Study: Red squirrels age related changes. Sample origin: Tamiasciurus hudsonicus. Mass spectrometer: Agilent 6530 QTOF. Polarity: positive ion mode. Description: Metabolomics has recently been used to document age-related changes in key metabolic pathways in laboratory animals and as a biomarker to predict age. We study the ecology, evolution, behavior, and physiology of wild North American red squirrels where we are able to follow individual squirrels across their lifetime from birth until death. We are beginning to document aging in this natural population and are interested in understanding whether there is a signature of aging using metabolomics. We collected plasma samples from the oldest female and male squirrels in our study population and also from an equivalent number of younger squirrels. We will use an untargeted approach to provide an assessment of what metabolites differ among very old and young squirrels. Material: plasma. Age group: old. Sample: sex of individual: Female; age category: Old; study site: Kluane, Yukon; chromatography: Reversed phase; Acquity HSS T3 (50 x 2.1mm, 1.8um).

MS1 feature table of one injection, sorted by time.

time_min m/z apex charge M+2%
19.67 286.638 3.9e3 - -
19.68 391.247 7.3e3 1 -
19.68 275.172 2.9e3 - -
19.69 565.307 7.8e3 1 -
19.70 421.256 3.3e3 - -
19.71 309.208 4.3e3 - -
19.71 265.169 3.4e3 - -
19.72 311.222 2.0e4 1 -
19.73 293.212 1.6e4 - -
19.73 606.342 1.3e4 1 16
19.74 301.217 2.0e4 1 -
19.74 285.222 1.0e4 1 -
19.74 167.013 6.8e3 1 -
19.75 396.311 6.3e3 - -
19.77 513.321 4.3e3 1 -
19.77 277.186 3.6e3 - -
19.77 139.967 2.9e3 - -
19.77 291.197 1.0e4 1 -
19.78 267.194 7.0e3 1 -
19.80 331.190 2.1e4 1 -
19.80 227.201 5.1e3 1 -
19.80 479.335 4.6e3 - -
19.80 315.231 3.0e3 1 -
19.81 435.209 4.9e3 - -
19.81 155.141 3.4e3 - -
19.82 309.203 6.3e3 1 -
19.82 251.166 4.0e3 - -
19.82 313.237 3.9e3 1 -
19.84 325.203 4.4e3 - -
19.84 221.152 4.3e3 1 -
19.84 142.968 4.2e3 - -
19.84 299.201 3.3e3 1 -
19.85 235.169 1.9e4 1 -
19.85 317.213 6.9e3 1 -
19.85 319.227 3.5e3 1 31
19.87 263.164 1.1e4 1 -
19.87 556.302 3.9e3 1 17
19.87 241.182 3.6e3 - -
19.87 143.993 3.6e3 - -
19.87 286.637 5.1e3 - -
